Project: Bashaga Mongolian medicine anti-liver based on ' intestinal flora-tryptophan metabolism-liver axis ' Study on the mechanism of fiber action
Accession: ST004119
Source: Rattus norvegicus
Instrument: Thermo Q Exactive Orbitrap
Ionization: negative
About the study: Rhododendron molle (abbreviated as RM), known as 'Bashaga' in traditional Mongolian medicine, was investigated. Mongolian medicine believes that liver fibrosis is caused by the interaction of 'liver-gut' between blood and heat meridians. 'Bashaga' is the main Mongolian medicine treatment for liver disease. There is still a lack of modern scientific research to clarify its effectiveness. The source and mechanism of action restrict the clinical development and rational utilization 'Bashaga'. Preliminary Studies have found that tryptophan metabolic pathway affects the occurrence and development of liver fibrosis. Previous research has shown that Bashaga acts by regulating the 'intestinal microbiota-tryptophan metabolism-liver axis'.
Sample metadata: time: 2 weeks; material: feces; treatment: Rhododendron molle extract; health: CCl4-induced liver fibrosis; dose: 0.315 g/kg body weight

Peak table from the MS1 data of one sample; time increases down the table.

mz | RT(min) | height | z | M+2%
455.2413 | 7.95 | 1.3e5 | - | -
659.5092 | 7.95 | 7.8e4 | - | -
361.2593 | 7.95 | 6.6e4 | - | -
574.1914 | 7.95 | 6.3e4 | - | -
472.3512 | 7.95 | 5.2e4 | - | -
339.2535 | 7.95 | 4.1e4 | - | -
566.2438 | 7.95 | 3.9e4 | - | -
543.3899 | 7.98 | 3.2e5 | - | -
517.3149 | 7.98 | 2.6e5 | 1 | -
512.3230 | 7.98 | 2.2e5 | 1 | -
395.1523 | 7.98 | 1.4e5 | - | -
420.0925 | 7.98 | 1.2e5 | - | -
363.2149 | 7.98 | 9.1e4 | - | -
252.9160 | 7.98 | 3.6e4 | - | -
483.3113 | 8.02 | 3.4e5 | 1 | -
561.3268 | 8.02 | 2.3e5 | - | -
488.2648 | 8.02 | 2.2e5 | - | -
425.2694 | 8.02 | 1.7e5 | - | -
536.3694 | 8.02 | 9.3e4 | - | -
541.3184 | 8.02 | 6.9e4 | - | -
765.5661 | 8.02 | 5.7e4 | - | -
234.8553 | 8.02 | 5.6e4 | - | -
501.3216 | 8.06 | 2.5e5 | - | -
601.2464 | 8.06 | 1.8e5 | 1 | -
624.3509 | 8.06 | 1.8e5 | - | -
540.3535 | 8.06 | 1.7e5 | 1 | -
343.2486 | 8.06 | 1.5e5 | - | -
618.1536 | 8.06 | 1.3e5 | - | -
307.8558 | 8.06 | 1.2e5 | - | -
950.5795 | 8.06 | 9.7e4 | 1 | -
171.0189 | 8.06 | 9.6e4 | - | -
232.8581 | 8.06 | 7.2e4 | - | -
546.2813 | 8.06 | 7.0e4 | - | -
669.2342 | 8.06 | 5.9e4 | - | -
435.3113 | 8.06 | 5.4e4 | - | -
618.2365 | 8.06 | 4.3e4 | - | -
563.2700 | 8.06 | 3.8e4 | - | -
405.3006 | 8.09 | 5.4e5 | 1 | -
417.3008 | 8.09 | 3.2e5 | 1 | -
725.3957 | 8.09 | 3.1e5 | 1 | -
207.9178 | 8.09 | 2.8e5 | - | -
489.3217 | 8.09 | 2.5e5 | 1 | -
102.9474 | 8.09 | 2.5e5 | - | -
467.2776 | 8.09 | 2.2e5 | 1 | -
564.3325 | 8.09 | 1.8e5 | - | -
336.8584 | 8.09 | 1.6e5 | - | -
215.8678 | 8.09 | 1.1e5 | - | -
451.3063 | 8.09 | 7.3e4 | - | -
199.8860 | 8.09 | 6.2e4 | - | -
338.8588 | 8.09 | 6.1e4 | - | -
447.2751 | 8.09 | 5.4e4 | - | -
242.8870 | 8.09 | 5.3e4 | - | -
343.2851 | 8.09 | 4.9e4 | - | -
431.2796 | 8.09 | 4.6e4 | - | -
472.8330 | 8.09 | 4.1e4 | - | -
246.8639 | 8.09 | 4.0e4 | - | -
134.8937 | 8.13 | 6.3e5 | - | -
353.2694 | 8.13 | 3.3e5 | 1 | -
587.3584 | 8.13 | 3.0e5 | - | -
221.1541 | 8.13 | 2.6e5 | - | -
540.3020 | 8.13 | 1.8e5 | - | -
447.3478 | 8.13 | 1.6e5 | 1 | -
221.8418 | 8.13 | 1.0e5 | - | -
477.3051 | 8.13 | 1.0e5 | - | -
639.3949 | 8.13 | 9.9e4 | - | -
209.8331 | 8.13 | 4.6e4 | - | -
453.2645 | 8.13 | 4.5e4 | - | -
335.2590 | 8.17 | 3.6e5 | - | -
451.3427 | 8.17 | 2.3e5 | - | -
683.3848 | 8.17 | 1.7e5 | 1 | -
523.3635 | 8.17 | 1.6e5 | - | -
241.7929 | 8.17 | 3.8e4 | - | -
271.2277 | 8.20 | 4.8e5 | 1 | -
243.1961 | 8.20 | 4.3e5 | - | -
461.3271 | 8.20 | 3.8e5 | 1 | -
537.2888 | 8.20 | 3.4e5 | 1 | -
418.2631 | 8.20 | 2.2e5 | - | -
466.2931 | 8.20 | 1.8e5 | - | -
489.3584 | 8.20 | 1.7e5 | 1 | -
623.4521 | 8.20 | 1.6e5 | 1 | -
568.2176 | 8.20 | 1.2e5 | - | -
371.1528 | 8.20 | 1.2e5 | - | -
341.2152 | 8.20 | 1.0e5 | - | -
396.0923 | 8.20 | 1.0e5 | - | -
521.3299 | 8.20 | 8.9e4 | 1 | -
485.2904 | 8.20 | 7.5e4 | - | -
144.9421 | 8.20 | 7.0e4 | - | -
582.1961 | 8.20 | 7.0e4 | - | -
469.2958 | 8.20 | 5.2e4 | - | -
425.2309 | 8.20 | 5.1e4 | - | -
291.1602 | 8.20 | 3.6e4 | - | -
445.3321 | 8.24 | 4.9e5 | 1 | -
503.3378 | 8.24 | 3.0e5 | - | -
698.9095 | 8.24 | 2.7e5 | - | -
361.2382 | 8.24 | 2.5e5 | - | -
385.2367 | 8.24 | 2.1e5 | - | -
419.2799 | 8.24 | 1.6e5 | - | -
463.1788 | 8.24 | 1.6e5 | - | -
583.3364 | 8.24 | 1.2e5 | - | -
337.2382 | 8.24 | 1.2e5 | - | -
293.2485 | 8.24 | 1.0e5 | - | -
506.3575 | 8.24 | 7.8e4 | - | -
551.3949 | 8.24 | 7.8e4 | - | -
724.9088 | 8.24 | 7.4e4 | - | -
517.3532 | 8.24 | 6.4e4 | - | -
506.3232 | 8.24 | 5.7e4 | - | -
351.1844 | 8.24 | 4.7e4 | - | -
159.8857 | 8.24 | 4.2e4 | - | -
602.1786 | 8.27 | 4.5e5 | 1 | 77
493.3010 | 8.27 | 3.8e5 | - | -
561.3271 | 8.27 | 3.4e5 | 1 | -
366.2105 | 8.27 | 2.8e5 | - | -
437.3117 | 8.27 | 2.6e5 | - | -
510.2912 | 8.27 | 1.6e5 | - | -
213.8825 | 8.27 | 1.4e5 | - | -
399.2537 | 8.27 | 1.3e5 | - | -
629.1975 | 8.27 | 1.2e5 | - | -
606.1706 | 8.27 | 1.1e5 | - | -
421.2943 | 8.27 | 1.1e5 | - | -
405.2646 | 8.27 | 1.1e5 | - | -
700.9067 | 8.27 | 9.5e4 | - | -
216.0125 | 8.27 | 7.6e4 | - | -
148.9176 | 8.27 | 6.5e4 | - | -
468.2968 | 8.27 | 5.1e4 | - | -
515.3035 | 8.27 | 4.9e4 | - | -
734.5021 | 8.27 | 4.5e4 | - | -
377.2704 | 8.27 | 4.4e4 | - | -
379.2154 | 8.27 | 4.4e4 | - | -
603.4254 | 8.27 | 3.8e4 | - | -
550.3846 | 8.27 | 3.6e4 | - | -
170.8698 | 8.27 | 3.3e4 | - | -
247.1698 | 8.31 | 2.1e5 | - | -
265.2170 | 8.31 | 1.5e5 | 1 | -
524.3351 | 8.31 | 1.1e5 | - | -
526.3519 | 8.31 | 7.2e4 | - | -
655.4777 | 8.31 | 4.4e4 | - | -
549.3791 | 8.31 | 4.4e4 | - | -
228.9041 | 8.31 | 4.3e4 | - | -
393.1373 | 8.31 | 4.0e4 | - | -
521.3478 | 8.35 | 2.2e5 | 1 | -
347.2588 | 8.35 | 1.7e5 | - | -
443.3160 | 8.35 | 1.6e5 | - | -
285.2434 | 8.35 | 7.5e4 | - | -
532.9248 | 8.35 | 6.1e4 | - | -
225.8968 | 8.35 | 5.6e4 | - | -
596.3934 | 8.35 | 5.1e4 | - | -
297.7330 | 8.35 | 5.1e4 | - | -
321.2432 | 8.35 | 4.8e4 | - | -
456.0504 | 8.35 | 4.7e4 | - | -
259.8774 | 8.35 | 4.4e4 | - | -
295.7362 | 8.35 | 3.9e4 | - | -
699.9129 | 8.35 | 3.8e4 | - | -
375.2538 | 8.38 | 5.7e5 | 1 | -
471.3474 | 8.38 | 4.9e5 | 1 | -
489.3002 | 8.38 | 3.1e5 | - | -
655.3456 | 8.38 | 1.4e5 | 1 | -
207.8360 | 8.38 | 1.4e5 | - | -
125.8719 | 8.38 | 1.2e5 | - | -
127.8689 | 8.38 | 9.7e4 | - | -
619.4204 | 8.38 | 6.5e4 | - | -
469.2579 | 8.38 | 5.4e4 | - | -
598.2990 | 8.42 | 5.5e5 | 1 | -
453.3007 | 8.42 | 5.2e5 | - | -
523.3115 | 8.42 | 5.0e5 | - | -
509.2879 | 8.42 | 4.5e5 | - | -
335.2201 | 8.42 | 3.8e5 | - | -
466.2931 | 8.42 | 2.7e5 | 1 | -
331.2310 | 8.42 | 1.6e5 | - | -
205.8389 | 8.42 | 1.5e5 | - | -
457.2959 | 8.42 | 1.2e5 | - | -
469.3314 | 8.42 | 7.6e4 | - | -
396.1604 | 8.42 | 6.5e4 | - | -
343.2849 | 8.42 | 6.3e4 | - | -
198.8075 | 8.42 | 5.1e4 | - | -
519.3682 | 8.42 | 4.2e4 | - | -
389.9209 | 8.42 | 4.1e4 | - | -
481.1498 | 8.42 | 4.0e4 | - | -
293.2120 | 8.46 | 5.9e5 | 1 | -
463.3428 | 8.46 | 3.9e5 | 1 | -
365.2304 | 8.46 | 3.4e5 | 1 | -
458.0847 | 8.46 | 3.1e5 | 1 | 86
536.1316 | 8.46 | 2.8e5 | - | -
538.1283 | 8.46 | 2.5e5 | - | -
439.2849 | 8.46 | 2.4e5 | 1 | -
470.3236 | 8.46 | 2.4e5 | - | -
495.3146 | 8.46 | 2.1e5 | - | -
255.1961 | 8.46 | 1.3e5 | - | -
504.2179 | 8.46 | 1.2e5 | - | -
462.0788 | 8.46 | 8.7e4 | - | -
343.2307 | 8.46 | 8.7e4 | - | -
504.3089 | 8.46 | 8.2e4 | - | -
177.8437 | 8.46 | 8.1e4 | - | -
548.3386 | 8.46 | 8.0e4 | - | -
479.1539 | 8.46 | 7.2e4 | - | -
426.1018 | 8.46 | 6.6e4 | - | -
414.1570 | 8.46 | 6.3e4 | - | -
560.0878 | 8.46 | 6.3e4 | - | -
494.1055 | 8.46 | 5.9e4 | - | -
179.8408 | 8.46 | 5.6e4 | - | -
438.1706 | 8.46 | 5.3e4 | - | -
492.1086 | 8.46 | 5.2e4 | - | -
434.1336 | 8.46 | 5.0e4 | - | -
163.8458 | 8.46 | 4.5e4 | - | -
529.3190 | 8.46 | 3.7e4 | - | -
462.2986 | 8.49 | 4.8e5 | 1 | -
473.3268 | 8.49 | 3.5e5 | 1 | -
485.3261 | 8.49 | 3.4e5 | 1 | -
455.2412 | 8.49 | 2.6e5 | 1 | -
449.1269 | 8.49 | 1.9e5 | 1 | 34
380.1656 | 8.49 | 1.7e5 | 1 | -
432.1367 | 8.49 | 1.6e5 | - | -
416.1426 | 8.49 | 1.4e5 | - | -
465.1557 | 8.49 | 1.2e5 | - | -
543.0980 | 8.49 | 1.1e5 | - | -
482.1453 | 8.49 | 1.1e5 | - | -
491.3739 | 8.49 | 1.0e5 | - | -
390.2641 | 8.49 | 9.7e4 | - | -
426.1710 | 8.49 | 9.3e4 | - | -
442.1654 | 8.49 | 9.2e4 | - | -
497.0933 | 8.49 | 8.6e4 | - | -
398.2903 | 8.49 | 7.8e4 | - | -
367.2851 | 8.49 | 7.5e4 | - | -
440.1496 | 8.49 | 7.4e4 | - | -
433.2179 | 8.49 | 7.3e4 | - | -
418.1391 | 8.49 | 6.8e4 | - | -
595.2886 | 8.49 | 6.0e4 | - | -
459.1561 | 8.49 | 5.5e4 | - | -
445.1739 | 8.49 | 4.6e4 | - | -
298.2392 | 8.49 | 4.4e4 | - | -
281.1578 | 8.53 | 6.4e5 | - | -
451.3427 | 8.53 | 2.0e5 | 1 | 93
461.3636 | 8.53 | 1.9e5 | 1 | -
499.3635 | 8.53 | 1.4e5 | 1 | -
489.3219 | 8.53 | 1.3e5 | - | -
495.3689 | 8.53 | 1.0e5 | - | -
329.2153 | 8.53 | 8.8e4 | - | -
503.3433 | 8.53 | 8.0e4 | - | -
444.3112 | 8.53 | 7.3e4 | - | -
481.2593 | 8.53 | 6.6e4 | - | -
529.3509 | 8.53 | 4.3e4 | - | -
483.3113 | 8.57 | 2.2e5 | - | -
235.9255 | 8.57 | 1.5e5 | - | -
277.1443 | 8.57 | 1.1e5 | - | -
607.3302 | 8.57 | 1.0e5 | 1 | -
229.9154 | 8.57 | 9.8e4 | - | -
185.9253 | 8.57 | 5.8e4 | - | -
207.9305 | 8.57 | 5.2e4 | - | -
363.2751 | 8.60 | 4.6e5 | - | -
470.3115 | 8.60 | 2.4e5 | - | -
709.4009 | 8.60 | 2.1e5 | 1 | -
532.1811 | 8.60 | 1.5e5 | - | -
419.3165 | 8.60 | 8.2e4 | - | -
410.3269 | 8.60 | 6.3e4 | - | -
345.2452 | 8.60 | 4.0e4 | - | -
475.3273 | 8.64 | 4.9e5 | - | -
595.2363 | 8.64 | 3.6e5 | 1 | -
401.2695 | 8.64 | 3.4e5 | - | -
216.8803 | 8.64 | 3.3e5 | - | -
608.1882 | 8.64 | 2.8e5 | - | -
218.8758 | 8.64 | 1.6e5 | - | -
471.3119 | 8.64 | 1.3e5 | 1 | -
631.2131 | 8.64 | 1.2e5 | - | -
226.9085 | 8.64 | 1.0e5 | - | -
445.2958 | 8.64 | 9.1e4 | - | -
633.2096 | 8.64 | 8.6e4 | - | -
249.8915 | 8.64 | 7.2e4 | - | -
197.9055 | 8.64 | 6.0e4 | - | -
353.2151 | 8.64 | 5.5e4 | - | -
521.3840 | 8.64 | 5.2e4 | - | -
566.2447 | 8.64 | 5.0e4 | - | -
361.1876 | 8.64 | 4.6e4 | - | -
116.9313 | 8.64 | 4.6e4 | - | -
379.2155 | 8.64 | 3.5e4 | - | -
564.3323 | 8.68 | 5.0e5 | 1 | -
625.4681 | 8.68 | 2.2e5 | 1 | -
578.2460 | 8.68 | 1.3e5 | - | -
271.2277 | 8.68 | 1.0e5 | - | -
622.2547 | 8.68 | 1.0e5 | - | -
610.3375 | 8.68 | 8.3e4 | - | -
605.2633 | 8.68 | 7.0e4 | - | -
379.2853 | 8.68 | 6.8e4 | - | -
553.3739 | 8.68 | 6.6e4 | - | -
519.3160 | 8.68 | 6.0e4 | - | -
220.8724 | 8.68 | 4.7e4 | - | -
211.9138 | 8.68 | 3.4e4 | - | -
445.3319 | 8.71 | 6.0e5 | 1 | -
389.2696 | 8.71 | 1.6e5 | 1 | -
513.3205 | 8.71 | 6.3e4 | - | -
243.1961 | 8.75 | 3.9e5 | - | -
584.2125 | 8.75 | 2.8e5 | - | -
505.3533 | 8.75 | 2.1e5 | - | -
620.1892 | 8.75 | 1.8e5 | - | -
622.1856 | 8.75 | 1.7e5 | - | -
586.2091 | 8.75 | 1.5e5 | - | -
182.9183 | 8.75 | 9.7e4 | - | -
611.2311 | 8.75 | 9.2e4 | - | -
441.3007 | 8.75 | 8.0e4 | - | -
565.3731 | 8.75 | 7.5e4 | - | -
479.2833 | 8.75 | 5.6e4 | - | -
476.3142 | 8.75 | 3.8e4 | - | -
189.8501 | 8.75 | 3.4e4 | - | -
437.2905 | 8.78 | 1.3e5 | - | -
587.3218 | 8.78 | 1.2e5 | - | -
459.2728 | 8.78 | 1.1e5 | - | -
487.3060 | 8.78 | 7.4e4 | - | -
541.3175 | 8.78 | 7.0e4 | - | -
482.3589 | 8.78 | 5.9e4 | - | -
305.1757 | 8.78 | 4.9e4 | - | -
535.2683 | 8.78 | 3.6e4 | - | -
467.2774 | 8.82 | 5.7e5 | 1 | -
502.1344 | 8.82 | 5.0e5 | - | -
440.2650 | 8.82 | 4.7e5 | - | -
525.3207 | 8.82 | 3.9e5 | 1 | -
462.2472 | 8.82 | 3.5e5 | - | -
445.2569 | 8.82 | 3.3e5 | - | -
504.1312 | 8.82 | 2.7e5 | - | -
470.3116 | 8.82 | 2.4e5 | - | -
545.3320 | 8.82 | 2.2e5 | - | -
524.3072 | 8.82 | 1.4e5 | - | -
605.4058 | 8.82 | 1.4e5 | - | -
496.1683 | 8.82 | 5.7e4 | - | -
461.3115 | 8.82 | 5.3e4 | - | -
579.4257 | 8.82 | 4.1e4 | - | -
543.3334 | 8.82 | 3.6e4 | - | -
455.2413 | 8.86 | 1.9e5 | - | -
507.2775 | 8.86 | 4.7e4 | - | -
215.0010 | 8.86 | 3.9e4 | - | -
431.3162 | 8.89 | 5.0e5 | 1 | -
433.2956 | 8.89 | 4.7e5 | 1 | -
471.3476 | 8.89 | 3.0e5 | 1 | -
454.3040 | 8.89 | 1.6e5 | - | -
343.2310 | 8.89 | 1.6e5 | - | -
387.2539 | 8.89 | 1.2e5 | - | -
312.2543 | 8.89 | 1.0e5 | - | -
491.3216 | 8.89 | 9.5e4 | - | -
467.2410 | 8.89 | 8.1e4 | - | -
450.2982 | 8.89 | 7.5e4 | - | -
374.2906 | 8.89 | 7.4e4 | - | -
348.2623 | 8.89 | 3.8e4 | - | -
339.2536 | 8.93 | 4.8e5 | 1 | -
739.4111 | 8.93 | 3.4e5 | 1 | -
318.0692 | 8.93 | 2.7e5 | - | -
554.3174 | 8.93 | 2.5e5 | - | -
480.3091 | 8.93 | 1.2e5 | - | -
407.2798 | 8.93 | 6.6e4 | - | -
163.8963 | 8.93 | 5.6e4 | - | -
483.2729 | 8.93 | 5.1e4 | - | -
403.2848 | 8.93 | 4.0e4 | - | -
472.8334 | 8.93 | 3.7e4 | - | -
190.0137 | 8.93 | 3.6e4 | - | -
404.2801 | 8.96 | 5.9e5 | 1 | -
116.9196 | 8.96 | 3.7e5 | - | -
446.3267 | 8.96 | 2.2e5 | - | -
604.1943 | 8.96 | 8.7e4 | - | -
469.3317 | 8.96 | 5.2e4 | - | -
472.2675 | 8.96 | 4.8e4 | - | -
431.2801 | 8.96 | 4.7e4 | - | -
191.1069 | 8.96 | 4.6e4 | - | -
343.8931 | 8.96 | 3.5e4 | - | -
395.1526 | 9.00 | 2.4e5 | - | -
412.3428 | 9.00 | 2.3e5 | - | -
424.1552 | 9.00 | 1.4e5 | - | -
329.2154 | 9.00 | 1.2e5 | - | -
511.3091 | 9.00 | 1.0e5 | - | -
234.8192 | 9.00 | 9.9e4 | - | -
458.0663 | 9.00 | 9.5e4 | - | -
414.1267 | 9.00 | 7.9e4 | - | -
588.2439 | 9.00 | 5.8e4 | - | -
599.3943 | 9.00 | 5.5e4 | - | -
116.9227 | 9.00 | 4.3e4 | - | -
405.2606 | 9.00 | 3.6e4 | - | -
507.3167 | 9.04 | 4.6e5 | 1 | 9
463.3792 | 9.04 | 4.6e5 | 1 | -
430.2990 | 9.04 | 3.4e5 | 1 | -
401.0905 | 9.04 | 1.2e5 | - | -
496.3742 | 9.04 | 1.0e5 | - | -
621.4363 | 9.04 | 1.0e5 | 1 | -
526.3740 | 9.04 | 9.1e4 | - | -
410.2520 | 9.04 | 8.1e4 | - | -
442.1892 | 9.04 | 5.9e4 | - | -
499.2683 | 9.04 | 5.2e4 | - | -
544.2650 | 9.04 | 4.0e4 | - | -
577.2817 | 9.04 | 3.5e4 | - | -
426.1206 | 9.07 | 6.0e5 | - | -
298.2385 | 9.07 | 3.3e5 | - | -
425.1271 | 9.07 | 1.6e5 | - | -
347.2588 | 9.07 | 1.5e5 | - | -
447.1895 | 9.07 | 1.4e5 | - | -
397.1886 | 9.07 | 1.0e5 | - | -
582.3826 | 9.07 | 8.5e4 | - | -
636.3142 | 9.07 | 5.1e4 | - | -
327.2541 | 9.07 | 4.9e4 | - | -
631.3086 | 9.07 | 4.0e4 | - | -
421.2956 | 9.11 | 6.2e5 | - | -
375.2900 | 9.11 | 6.2e5 | - | -
560.1922 | 9.11 | 5.2e5 | - | -
521.2202 | 9.11 | 5.0e5 | 1 | 31
100.9322 | 9.11 | 4.8e5 | - | -
536.1314 | 9.11 | 3.2e5 | - | -
545.3319 | 9.11 | 2.9e5 | - | -
